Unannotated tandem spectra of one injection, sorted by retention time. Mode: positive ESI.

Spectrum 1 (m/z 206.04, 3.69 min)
peak 164.9044 75 | peak 147.0775 47 | peak 73.0275 100

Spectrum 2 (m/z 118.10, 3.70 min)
peak 89.9414 6 | peak 76.9310 12 | peak 72.9358 48 | peak 72.0813 20 | peak 71.9359 11 | peak 71.9268 7 | peak 59.9334 12 | peak 59.0718 27 | peak 58.9520 6 | peak 58.9412 4 | peak 58.0653 100 | peak 57.0595 10 | peak 55.9323 9

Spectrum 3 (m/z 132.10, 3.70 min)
peak 113.9656 14 | peak 90.9014 100 | peak 86.0861 4 | peak 73.9348 9 | peak 72.9366 28 | peak 62.9277 30 | peak 57.0557 3 | peak 55.9368 9 | peak 55.9315 5 | peak 51.9373 2

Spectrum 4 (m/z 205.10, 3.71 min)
peak 163.9705 94 | peak 146.0582 44 | peak 143.0687 66 | peak 130.0594 63 | peak 118.0601 100 | peak 117.9344 100 | peak 117.0692 60 | peak 67.0538 15

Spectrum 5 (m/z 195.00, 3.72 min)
peak 177.0879 78 | peak 177.0476 52 | peak 163.0744 100 | peak 147.0595 47 | peak 134.0659 23 | peak 133.0741 23 | peak 125.0689 88 | peak 108.0483 61 | peak 57.9329 30

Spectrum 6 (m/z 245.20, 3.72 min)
peak 165.0549 100

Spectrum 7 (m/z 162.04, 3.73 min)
peak 120.9490 16 | peak 116.0737 12 | peak 116.0674 9 | peak 102.9462 15 | peak 102.9376 10 | peak 99.9705 10 | peak 98.9607 11 | peak 73.0281 100 | peak 70.0645 8 | peak 58.9412 6

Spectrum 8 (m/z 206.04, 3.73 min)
peak 160.0930 100 | peak 160.0346 97 | peak 73.0263 19

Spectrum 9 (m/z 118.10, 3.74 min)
peak 89.9394 7 | peak 82.0147 7 | peak 76.9337 12 | peak 72.9375 48 | peak 72.0801 10 | peak 71.9272 9 | peak 59.9295 8 | peak 59.0723 40 | peak 58.9526 7 | peak 58.0655 100 | peak 57.9367 8 | peak 55.9377 13 | peak 55.0574 7 | peak 55.0524 6

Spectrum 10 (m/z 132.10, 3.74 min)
peak 113.9684 6 | peak 103.9505 6 | peak 90.9415 13 | peak 90.9024 100 | peak 86.0956 17 | peak 72.9361 37 | peak 71.9310 12 | peak 62.9290 29 | peak 55.9389 3 | peak 55.9322 18

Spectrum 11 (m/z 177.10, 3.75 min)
peak 142.0576 24 | peak 141.0919 23 | peak 135.9281 84 | peak 117.9334 39 | peak 116.9219 14 | peak 96.9603 19 | peak 94.8982 100 | peak 89.9383 50 | peak 87.0304 18 | peak 79.0512 26 | peak 72.9327 76 | peak 71.9295 33 | peak 58.9954 15 | peak 55.9337 30

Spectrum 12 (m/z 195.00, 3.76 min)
peak 163.0690 79 | peak 147.0672 100 | peak 93.0678 10

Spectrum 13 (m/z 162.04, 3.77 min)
peak 116.0701 49 | peak 103.0314 8 | peak 99.9675 30 | peak 98.9619 17 | peak 82.0109 18 | peak 73.0269 100 | peak 70.0646 21 | peak 58.9435 15 | peak 57.9342 15

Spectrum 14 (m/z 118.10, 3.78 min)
peak 91.0564 7 | peak 89.9391 6 | peak 76.9320 27 | peak 72.9365 31 | peak 71.9292 12 | peak 59.9308 20 | peak 59.0726 30 | peak 58.9504 2 | peak 58.0648 100 | peak 55.9358 5 | peak 55.0601 2

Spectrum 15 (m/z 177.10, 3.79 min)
peak 160.0759 51 | peak 158.9572 13 | peak 149.0183 12 | peak 135.9207 100 | peak 131.0861 46 | peak 117.9342 60 | peak 96.9610 40 | peak 94.8980 39 | peak 91.0580 10 | peak 77.0363 26 | peak 72.9401 90 | peak 59.9342 31 | peak 57.9350 15 | peak 55.9340 79

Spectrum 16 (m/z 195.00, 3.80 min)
peak 177.0890 18 | peak 149.0639 5 | peak 136.0409 3 | peak 135.0443 10 | peak 120.0435 100 | peak 105.0644 7 | peak 92.0512 32 | peak 65.0381 23

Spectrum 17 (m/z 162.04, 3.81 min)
peak 144.0400 24 | peak 134.0659 11 | peak 126.9727 4 | peak 120.9502 7 | peak 116.0699 43 | peak 116.0622 23 | peak 116.0513 7 | peak 99.9613 10 | peak 98.9653 7 | peak 89.0412 17 | peak 73.0279 100 | peak 70.0637 8 | peak 58.9410 4 | peak 57.9339 27

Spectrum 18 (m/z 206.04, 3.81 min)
peak 189.0713 81 | peak 171.0615 26 | peak 147.0613 100 | peak 146.0586 39 | peak 145.0824 47 | peak 144.0752 62 | peak 143.0680 48 | peak 133.0823 33 | peak 131.0673 35 | peak 119.0670 99 | peak 118.0623 94 | peak 117.0570 29 | peak 116.0561 70 | peak 92.0566 26

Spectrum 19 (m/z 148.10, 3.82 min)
peak 130.0674 65 | peak 120.0693 63 | peak 119.0664 52 | peak 118.0608 62 | peak 92.0561 100 | peak 91.0559 36 | peak 62.9361 45 | peak 61.9334 45 | peak 61.9273 15

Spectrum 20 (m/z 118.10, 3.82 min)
peak 91.0531 100 | peak 90.0468 10 | peak 89.0379 21 | peak 72.9348 3 | peak 65.0376 33 | peak 63.0235 8 | peak 62.0167 3 | peak 59.0725 4 | peak 58.0649 14 | peak 51.0240 4 | peak 50.0154 2

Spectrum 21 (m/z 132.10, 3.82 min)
peak 130.0634 39 | peak 117.0564 100 | peak 115.0528 45 | peak 105.0692 8 | peak 103.0529 6 | peak 93.0566 10 | peak 91.0543 3 | peak 90.0452 14 | peak 89.0378 26 | peak 79.0535 4 | peak 77.0383 17 | peak 65.0371 5 | peak 63.0228 5 | peak 51.0223 4

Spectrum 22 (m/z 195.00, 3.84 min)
peak 120.0433 100 | peak 98.0577 16 | peak 92.0483 27 | peak 80.0553 6 | peak 79.0519 3 | peak 70.0637 35 | peak 65.0438 3 | peak 65.0381 21

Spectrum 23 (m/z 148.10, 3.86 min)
peak 120.0720 52 | peak 93.0588 61 | peak 91.0504 61 | peak 77.0399 28 | peak 61.9284 100

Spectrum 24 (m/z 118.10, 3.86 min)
peak 91.0533 100 | peak 90.0446 14 | peak 89.0377 15 | peak 72.9349 7 | peak 71.9291 2 | peak 65.0375 36 | peak 63.0224 5 | peak 59.0717 5 | peak 58.0649 21 | peak 51.0240 2 | peak 50.0145 2

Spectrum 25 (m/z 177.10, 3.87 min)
peak 158.9603 61 | peak 149.0164 39 | peak 135.9262 100 | peak 132.0736 25 | peak 131.0791 49 | peak 121.0301 35 | peak 120.0793 59 | peak 96.9622 84 | peak 94.9034 42 | peak 91.0585 41 | peak 90.9044 31 | peak 72.9376 18 | peak 71.9261 64 | peak 55.9352 45

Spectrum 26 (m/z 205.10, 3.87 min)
peak 188.0687 54 | peak 170.0581 29 | peak 159.0901 30 | peak 146.0584 80 | peak 144.0793 52 | peak 143.0714 63 | peak 142.0637 47 | peak 132.0796 44 | peak 130.0639 47 | peak 118.0637 100 | peak 117.0567 65 | peak 116.0561 13 | peak 115.0531 75 | peak 91.0534 35

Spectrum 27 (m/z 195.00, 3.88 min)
peak 177.1226 10 | peak 163.0779 10 | peak 139.0911 9 | peak 120.0421 24 | peak 98.0592 72 | peak 92.0519 22 | peak 79.0507 8 | peak 70.0657 100 | peak 68.0555 14

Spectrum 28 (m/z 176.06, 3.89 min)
peak 130.0650 100

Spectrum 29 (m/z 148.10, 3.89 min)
peak 148.0977 28 | peak 120.0832 75 | peak 120.0685 100 | peak 102.0394 23 | peak 84.0433 31 | peak 75.0194 79 | peak 61.9267 18

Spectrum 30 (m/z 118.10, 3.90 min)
peak 91.0528 68 | peak 89.9404 11 | peak 89.0363 14 | peak 76.9310 13 | peak 72.9464 8 | peak 72.9346 24 | peak 72.0806 6 | peak 65.0365 30 | peak 63.0220 5 | peak 59.9298 15 | peak 59.0724 48 | peak 58.0637 100 | peak 55.9356 10 | peak 55.0541 5

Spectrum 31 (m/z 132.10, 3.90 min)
peak 130.0654 10 | peak 117.0585 26 | peak 115.0521 14 | peak 105.0732 10 | peak 103.9552 8 | peak 90.9029 100 | peak 89.0365 13 | peak 86.0944 9 | peak 77.0376 10 | peak 72.9359 13 | peak 62.9282 12 | peak 56.9652 7 | peak 56.9326 7 | peak 55.9332 14

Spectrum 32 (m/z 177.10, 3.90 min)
peak 159.0096 21 | peak 149.0226 63 | peak 135.9240 79 | peak 135.0458 19 | peak 117.9313 100 | peak 113.9599 18 | peak 96.9675 33 | peak 94.9054 24 | peak 94.8965 33 | peak 73.0654 29 | peak 72.9379 40 | peak 59.9303 19 | peak 57.9377 38 | peak 55.9325 28

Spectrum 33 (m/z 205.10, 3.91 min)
peak 188.0695 83 | peak 170.0596 17 | peak 159.0911 14 | peak 146.0591 100 | peak 144.0799 33 | peak 143.0715 35 | peak 142.0634 25 | peak 132.0795 26 | peak 130.0642 26 | peak 118.0640 86 | peak 117.0564 39 | peak 116.0555 8 | peak 115.0532 47 | peak 91.0535 22

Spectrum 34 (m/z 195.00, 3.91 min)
peak 152.0845 66 | peak 120.0399 15 | peak 108.0534 55 | peak 98.0595 85 | peak 82.0203 36 | peak 77.0412 35 | peak 70.0635 100 | peak 69.0700 22

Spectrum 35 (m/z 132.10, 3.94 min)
peak 130.0600 4 | peak 117.0570 18 | peak 113.9616 10 | peak 104.0477 3 | peak 91.0587 3 | peak 90.9026 100 | peak 89.9394 7 | peak 86.1006 4 | peak 77.0367 3 | peak 72.9369 15 | peak 71.9296 9 | peak 62.9804 2 | peak 62.9282 22 | peak 55.9329 14

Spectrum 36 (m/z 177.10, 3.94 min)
peak 160.0840 11 | peak 149.0234 94 | peak 135.9324 53 | peak 121.0369 40 | peak 117.9326 39 | peak 117.0723 10 | peak 96.9572 9 | peak 94.9001 35 | peak 89.9401 17 | peak 79.0533 40 | peak 72.9378 74 | peak 71.9251 31 | peak 55.9344 100

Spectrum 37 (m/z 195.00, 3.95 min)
peak 177.0947 29 | peak 177.0787 14 | peak 159.0810 27 | peak 136.0468 63 | peak 135.0730 100 | peak 135.0353 12 | peak 131.0886 37 | peak 131.0813 25 | peak 91.0519 21 | peak 77.0417 33 | peak 56.9647 32

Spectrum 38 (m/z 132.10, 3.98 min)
peak 117.0536 5 | peak 113.9654 15 | peak 90.9028 100 | peak 89.9428 8 | peak 86.1020 4 | peak 86.0920 8 | peak 72.9376 48 | peak 62.9281 24 | peak 55.9363 4

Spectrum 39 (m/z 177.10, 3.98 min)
peak 159.0768 95 | peak 149.0908 10 | peak 135.9226 46 | peak 131.0830 100 | peak 117.9361 34 | peak 117.0721 77 | peak 114.9856 17 | peak 94.9005 62 | peak 91.0556 61 | peak 89.0402 30 | peak 81.0352 43 | peak 72.9374 55 | peak 59.9319 18 | peak 55.9334 45

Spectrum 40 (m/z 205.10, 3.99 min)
peak 188.0690 100 | peak 159.0902 17 | peak 146.0580 94 | peak 144.0801 26 | peak 143.0711 29 | peak 142.0620 17 | peak 132.0792 15 | peak 130.0636 17 | peak 128.0456 4 | peak 118.0642 70 | peak 117.0572 25 | peak 116.0625 5 | peak 115.0527 30 | peak 91.0542 18

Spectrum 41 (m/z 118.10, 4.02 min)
peak 91.0537 6 | peak 89.9374 5 | peak 76.9315 12 | peak 72.9366 30 | peak 71.9278 5 | peak 59.9284 14 | peak 59.0732 25 | peak 58.9537 4 | peak 58.0650 100 | peak 57.9344 9 | peak 55.9334 10

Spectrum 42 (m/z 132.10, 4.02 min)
peak 113.9570 7 | peak 103.9583 3 | peak 90.9017 100 | peak 72.9391 9 | peak 72.9312 6 | peak 71.9292 4 | peak 62.9273 24 | peak 55.9329 14

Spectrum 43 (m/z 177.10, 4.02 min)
peak 158.9570 66 | peak 149.0217 52 | peak 145.0300 46 | peak 135.9279 69 | peak 117.9277 37 | peak 96.9581 100 | peak 95.0486 25 | peak 94.9005 29 | peak 89.9360 16 | peak 77.0437 45 | peak 72.9359 43 | peak 65.0390 27 | peak 58.9531 65 | peak 57.9345 19

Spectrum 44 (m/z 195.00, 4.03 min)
peak 177.0883 100 | peak 177.0495 25 | peak 163.0721 46 | peak 149.0953 41 | peak 149.0544 6 | peak 145.0271 17 | peak 136.0360 33 | peak 120.0369 5 | peak 95.0458 14 | peak 91.0478 9 | peak 89.0394 5 | peak 81.0727 9 | peak 77.0443 8 | peak 58.9548 7

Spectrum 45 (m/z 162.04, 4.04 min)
peak 116.0681 44 | peak 116.0527 10 | peak 99.9676 32 | peak 98.9576 3 | peak 84.9596 9 | peak 82.0172 6 | peak 77.0356 11 | peak 73.0283 100 | peak 70.0661 10 | peak 58.9417 24 | peak 57.9377 7 | peak 57.9329 7

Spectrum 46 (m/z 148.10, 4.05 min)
peak 130.0264 100

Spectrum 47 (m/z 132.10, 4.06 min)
peak 117.0531 8 | peak 115.0475 6 | peak 103.9554 10 | peak 90.9028 100 | peak 90.0579 3 | peak 86.1028 3 | peak 86.0945 8 | peak 73.9341 6 | peak 72.9348 37 | peak 62.9268 18 | peak 55.9333 3

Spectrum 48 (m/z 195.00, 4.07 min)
peak 177.0824 53 | peak 159.0773 17 | peak 149.1104 73 | peak 131.0828 38 | peak 117.0740 100 | peak 114.9673 14 | peak 107.0880 20 | peak 91.0512 6 | peak 77.0369 23 | peak 67.0567 11 | peak 51.0208 9

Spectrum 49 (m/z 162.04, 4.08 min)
peak 116.0706 26 | peak 116.0549 18 | peak 99.9684 27 | peak 73.0279 100 | peak 70.0635 17 | peak 58.9426 15 | peak 57.9366 8

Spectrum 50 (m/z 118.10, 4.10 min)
peak 76.9316 3 | peak 76.9248 3 | peak 72.9362 34 | peak 72.0830 4 | peak 71.9291 5 | peak 59.9313 10 | peak 59.0756 5 | peak 59.0708 17 | peak 58.9552 7 | peak 58.0644 100 | peak 57.9363 5 | peak 57.8920 9 | peak 55.9362 6 | peak 55.0522 3

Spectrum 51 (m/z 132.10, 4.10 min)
peak 132.0988 5 | peak 114.0398 3 | peak 103.9547 4 | peak 90.9798 4 | peak 90.9395 5 | peak 90.9027 100 | peak 86.0998 7 | peak 86.0913 4 | peak 72.9396 5 | peak 72.9341 15 | peak 62.9274 18 | peak 55.9322 7

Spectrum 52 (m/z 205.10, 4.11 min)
peak 188.0676 100 | peak 170.0566 11 | peak 159.0906 15 | peak 146.0593 95 | peak 144.0787 52 | peak 143.0732 36 | peak 142.0649 25 | peak 132.0765 20 | peak 130.0681 32 | peak 118.0637 85 | peak 117.0558 31 | peak 116.0612 10 | peak 115.0536 58 | peak 91.0551 30

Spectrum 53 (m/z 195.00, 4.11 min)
peak 163.0750 100 | peak 131.0787 34 | peak 108.0424 10 | peak 93.0724 38 | peak 91.0511 28 | peak 77.0377 13 | peak 67.0509 32

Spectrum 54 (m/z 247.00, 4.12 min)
peak 229.1034 42 | peak 229.0433 48 | peak 228.8866 32 | peak 201.1274 100 | peak 201.1058 45 | peak 155.1108 17 | peak 132.0996 56 | peak 86.0990 46 | peak 86.0898 10 | peak 74.0260 6 | peak 70.0330 12 | peak 70.0244 9

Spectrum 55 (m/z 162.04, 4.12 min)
peak 144.0660 12 | peak 126.9617 3 | peak 116.0680 47 | peak 102.9448 12 | peak 99.9739 3 | peak 99.9665 18 | peak 98.9642 26 | peak 84.9687 3 | peak 84.9588 18 | peak 82.0147 5 | peak 73.0277 100 | peak 70.0638 12 | peak 58.9420 12 | peak 57.9348 23

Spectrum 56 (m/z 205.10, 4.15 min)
peak 188.0695 99 | peak 170.0585 11 | peak 163.9728 10 | peak 146.0580 100 | peak 144.0764 28 | peak 143.0686 32 | peak 142.0620 22 | peak 132.0795 18 | peak 130.0669 17 | peak 127.0510 10 | peak 118.0643 70 | peak 117.0585 30 | peak 115.0526 32 | peak 91.0564 13

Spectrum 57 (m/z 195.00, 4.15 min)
peak 177.0664 76 | peak 163.0712 100 | peak 149.0553 35 | peak 133.0741 99 | peak 108.0520 59 | peak 77.0394 50 | peak 73.9356 49 | peak 53.0422 10

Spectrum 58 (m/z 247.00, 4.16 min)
peak 228.9968 53 | peak 201.1266 100 | peak 128.9663 80 | peak 124.0827 79 | peak 86.0914 49

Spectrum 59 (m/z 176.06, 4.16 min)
peak 134.9303 100

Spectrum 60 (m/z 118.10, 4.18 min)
peak 99.9656 5 | peak 89.9384 4 | peak 76.9272 13 | peak 72.9357 24 | peak 72.0765 4 | peak 71.9295 9 | peak 65.0361 4 | peak 59.9292 17 | peak 59.0727 26 | peak 58.9563 4 | peak 58.0651 100 | peak 55.9331 21 | peak 55.0538 2

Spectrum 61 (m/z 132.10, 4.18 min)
peak 113.9652 19 | peak 103.9562 14 | peak 90.9031 100 | peak 86.0986 11 | peak 73.9405 13 | peak 72.9401 6 | peak 72.9336 20 | peak 62.9282 21 | peak 56.9364 4 | peak 55.9349 29

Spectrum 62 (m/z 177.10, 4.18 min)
peak 149.0687 28 | peak 149.0243 96 | peak 135.9275 92 | peak 135.0836 17 | peak 100.9602 23 | peak 94.8975 100 | peak 91.0505 14 | peak 72.9355 48 | peak 58.9548 12 | peak 55.9310 34

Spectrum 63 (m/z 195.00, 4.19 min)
peak 177.0687 12 | peak 167.0843 3 | peak 149.0745 100 | peak 121.0792 32 | peak 94.0702 12 | peak 93.0630 8

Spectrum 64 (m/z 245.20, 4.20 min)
peak 80.9432 100

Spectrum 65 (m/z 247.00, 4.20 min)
peak 229.0630 14 | peak 229.0486 100 | peak 172.8628 37

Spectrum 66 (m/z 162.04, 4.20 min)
peak 143.9551 24 | peak 126.9643 7 | peak 116.0690 24 | peak 116.0645 21 | peak 98.9581 26 | peak 89.0332 17 | peak 73.0289 100 | peak 70.0688 19 | peak 70.0628 22 | peak 58.9416 19 | peak 57.9350 24

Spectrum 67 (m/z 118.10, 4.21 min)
peak 89.9394 16 | peak 84.9451 4 | peak 76.9309 30 | peak 72.9350 38 | peak 71.9296 3 | peak 71.9262 7 | peak 59.9304 6 | peak 59.0756 8 | peak 59.0714 25 | peak 58.0640 100 | peak 57.9338 8 | peak 56.0489 5 | peak 55.9395 4 | peak 55.9330 6

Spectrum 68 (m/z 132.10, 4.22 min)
peak 90.9018 100 | peak 86.0950 5 | peak 72.9318 22 | peak 62.9289 12 | peak 61.9261 4 | peak 55.9352 6 | peak 55.9312 2

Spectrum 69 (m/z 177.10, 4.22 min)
peak 159.0663 5 | peak 149.0737 100 | peak 149.0249 4 | peak 135.9310 19 | peak 121.0819 15 | peak 121.0276 5 | peak 117.9294 8 | peak 96.9585 8 | peak 94.8976 10 | peak 94.0759 8 | peak 93.0622 11 | peak 72.9352 12 | peak 71.9236 5 | peak 55.9337 10

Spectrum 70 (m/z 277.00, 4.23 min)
peak 129.8773 100

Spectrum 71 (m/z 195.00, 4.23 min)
peak 177.0690 19 | peak 167.0844 7 | peak 149.0737 100 | peak 121.0791 45 | peak 94.0685 19 | peak 93.0622 14 | peak 66.0407 2

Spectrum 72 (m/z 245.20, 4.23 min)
peak 227.0375 100

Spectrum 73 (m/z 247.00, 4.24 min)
peak 229.0394 100 | peak 201.1292 8 | peak 173.1297 7 | peak 124.9819 12

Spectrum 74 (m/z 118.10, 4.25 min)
peak 99.9479 3 | peak 89.9407 8 | peak 76.9289 17 | peak 72.9355 37 | peak 72.0787 16 | peak 71.9322 3 | peak 71.9250 3 | peak 59.9316 12 | peak 59.0724 27 | peak 58.9519 9 | peak 58.0644 100 | peak 57.9334 7 | peak 55.9344 13

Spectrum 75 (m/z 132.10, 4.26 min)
peak 103.9523 9 | peak 90.9023 100 | peak 90.0485 3 | peak 89.9360 3 | peak 86.0990 6 | peak 86.0912 6 | peak 72.9378 34 | peak 71.9286 5 | peak 62.9271 26 | peak 55.9418 3 | peak 55.9355 4 | peak 55.9323 9 | peak 51.0248 4

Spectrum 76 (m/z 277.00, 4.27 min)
peak 185.1028 100

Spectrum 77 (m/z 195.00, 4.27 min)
peak 177.0680 13 | peak 167.0828 4 | peak 149.0742 100 | peak 121.0798 33 | peak 94.0688 15 | peak 93.0629 10

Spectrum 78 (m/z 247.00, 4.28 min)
peak 229.1121 50 | peak 229.0630 100 | peak 229.0416 50 | peak 201.1246 47

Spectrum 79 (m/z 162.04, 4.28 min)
peak 143.9624 16 | peak 116.0719 12 | peak 116.0641 6 | peak 106.0658 11 | peak 98.9621 24 | peak 85.9428 5 | peak 84.9603 10 | peak 73.0279 100 | peak 70.0651 13 | peak 58.9434 2 | peak 57.9350 4

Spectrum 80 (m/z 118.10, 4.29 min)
peak 89.9414 10 | peak 76.9322 13 | peak 76.9223 4 | peak 72.9376 27 | peak 71.9285 18 | peak 65.0378 5 | peak 59.9309 12 | peak 59.0757 20 | peak 58.9558 6 | peak 58.0638 100 | peak 57.9348 7 | peak 56.9412 2 | peak 55.9335 15

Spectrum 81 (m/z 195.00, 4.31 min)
peak 177.0707 11 | peak 167.0858 4 | peak 149.0750 100 | peak 121.0794 29 | peak 94.0699 11 | peak 93.0626 9

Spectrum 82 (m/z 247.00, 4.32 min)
peak 229.0576 92 | peak 211.0577 57 | peak 201.1025 25 | peak 185.0457 100 | peak 167.0646 67 | peak 123.0871 29

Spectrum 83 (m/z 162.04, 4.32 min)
peak 144.0666 3 | peak 134.0700 10 | peak 126.9632 2 | peak 116.0679 44 | peak 99.9653 21 | peak 98.9597 11 | peak 91.0465 8 | peak 73.0282 100 | peak 70.0624 26

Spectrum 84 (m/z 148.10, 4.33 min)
peak 65.9425 53 | peak 61.9268 26 | peak 58.0640 100

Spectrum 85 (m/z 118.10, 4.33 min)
peak 89.9461 4 | peak 89.9018 9 | peak 76.9295 10 | peak 76.9224 4 | peak 72.9369 16 | peak 59.9306 5 | peak 59.0724 20 | peak 58.0648 100 | peak 57.9305 4 | peak 56.0469 2 | peak 55.9331 7 | peak 55.0562 18 | peak 55.0508 3

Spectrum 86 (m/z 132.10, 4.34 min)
peak 90.9019 100 | peak 89.9387 3 | peak 86.0964 8 | peak 86.0920 3 | peak 73.9365 7 | peak 72.9341 35 | peak 71.9238 9 | peak 62.9831 4 | peak 62.9291 23 | peak 56.9359 3 | peak 55.9333 18

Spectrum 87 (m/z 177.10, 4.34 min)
peak 149.0725 52 | peak 149.0596 78 | peak 149.0234 78 | peak 135.9150 50 | peak 117.9294 92 | peak 96.9567 63 | peak 94.8938 41 | peak 90.9024 41 | peak 77.0394 93 | peak 72.9385 100 | peak 71.9298 90 | peak 65.0373 51 | peak 56.9657 32 | peak 55.9357 40

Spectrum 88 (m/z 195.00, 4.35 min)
peak 177.0662 11 | peak 167.0836 4 | peak 149.0739 100 | peak 121.0807 29 | peak 108.0543 3 | peak 94.0702 11 | peak 93.0626 8

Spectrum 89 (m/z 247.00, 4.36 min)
peak 206.0214 51 | peak 201.0986 100

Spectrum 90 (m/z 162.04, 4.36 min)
peak 144.0700 9 | peak 144.0497 3 | peak 143.9539 13 | peak 126.9672 6 | peak 120.9557 9 | peak 116.0760 11 | peak 116.0660 47 | peak 100.9261 3 | peak 98.9640 13 | peak 73.0288 100 | peak 70.0645 10 | peak 58.9426 6 | peak 57.9345 6

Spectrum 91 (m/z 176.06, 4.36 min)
peak 55.9344 100

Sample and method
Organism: Mus musculus
Instrument: ABI Sciex 5600 TripleTOF
Study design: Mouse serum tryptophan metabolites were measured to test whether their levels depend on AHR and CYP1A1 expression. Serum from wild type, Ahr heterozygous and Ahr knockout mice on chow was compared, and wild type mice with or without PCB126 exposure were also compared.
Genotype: wild type
Treatment: untreated control
Material: serum
This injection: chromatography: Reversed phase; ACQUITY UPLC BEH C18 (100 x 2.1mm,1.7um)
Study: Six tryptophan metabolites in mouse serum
